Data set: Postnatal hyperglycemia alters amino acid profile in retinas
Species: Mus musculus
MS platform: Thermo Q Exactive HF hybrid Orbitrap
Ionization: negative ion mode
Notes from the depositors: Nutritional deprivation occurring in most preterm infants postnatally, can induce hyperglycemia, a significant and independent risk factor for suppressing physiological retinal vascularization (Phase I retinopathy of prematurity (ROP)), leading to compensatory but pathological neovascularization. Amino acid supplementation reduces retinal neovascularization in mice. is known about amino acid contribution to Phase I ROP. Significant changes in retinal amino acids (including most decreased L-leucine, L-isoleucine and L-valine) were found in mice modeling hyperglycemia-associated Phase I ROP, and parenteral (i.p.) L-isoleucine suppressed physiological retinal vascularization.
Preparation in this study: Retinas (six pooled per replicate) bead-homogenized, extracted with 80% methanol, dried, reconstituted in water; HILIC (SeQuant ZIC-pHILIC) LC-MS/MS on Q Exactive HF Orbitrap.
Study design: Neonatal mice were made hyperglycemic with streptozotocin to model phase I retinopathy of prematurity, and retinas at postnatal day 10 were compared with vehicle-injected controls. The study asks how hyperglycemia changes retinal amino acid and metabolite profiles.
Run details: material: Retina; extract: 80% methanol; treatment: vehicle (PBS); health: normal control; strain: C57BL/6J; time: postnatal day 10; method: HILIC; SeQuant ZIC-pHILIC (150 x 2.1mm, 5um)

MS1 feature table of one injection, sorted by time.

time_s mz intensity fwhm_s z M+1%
3 297.2429 4.1e4 10 - -
8 92.0462 9.7e4 8 - -
8 113.0474 9.5e4 9 - -
8 174.0978 9.3e4 8 - -
8 145.0970 8.6e4 8 - -
8 128.0704 8.5e4 9 - -
8 111.0075 7.9e4 11 - -
8 193.0705 7.5e4 8 - -
8 126.0547 7.4e4 12 - -
8 150.0547 6.9e4 5 - -
8 98.9656 6.2e4 8 - -
8 154.0563 5.8e4 8 - -
8 124.0391 5.6e4 12 - -
8 266.0890 5.4e4 5 - -
8 144.0442 5.2e4 8 - -
8 104.0340 5.1e4 5 - -
8 241.2165 5.0e4 11 - -
8 199.0754 4.6e4 8 - -
8 104.9989 4.4e4 5 - -
8 123.0220 4.3e4 5 - -
8 117.0261 3.7e4 9 - -
8 119.0337 3.7e4 8 - -
8 253.2167 3.5e4 11 - -
8 165.0658 2.9e4 8 - -
8 144.0653 2.8e4 8 - -
8 126.0660 2.5e4 12 - -
8 143.0814 1.9e4 9 - -
8 114.0764 1.8e4 11 - -
9 169.0971 1.0e5 134 - -
9 281.2481 1.0e5 8 - -
9 122.0235 7.7e4 9 - -
9 99.0439 7.7e4 10 - -
9 127.0751 6.0e4 9 - -
9 94.0286 5.5e4 9 - -
9 83.0126 5.3e4 6 - -
9 97.0283 5.1e4 11 - -
9 136.0391 4.1e4 9 - -
9 150.0006 3.7e4 9 - -
9 151.0388 3.7e4 9 - -
9 211.1330 3.6e4 9 - -
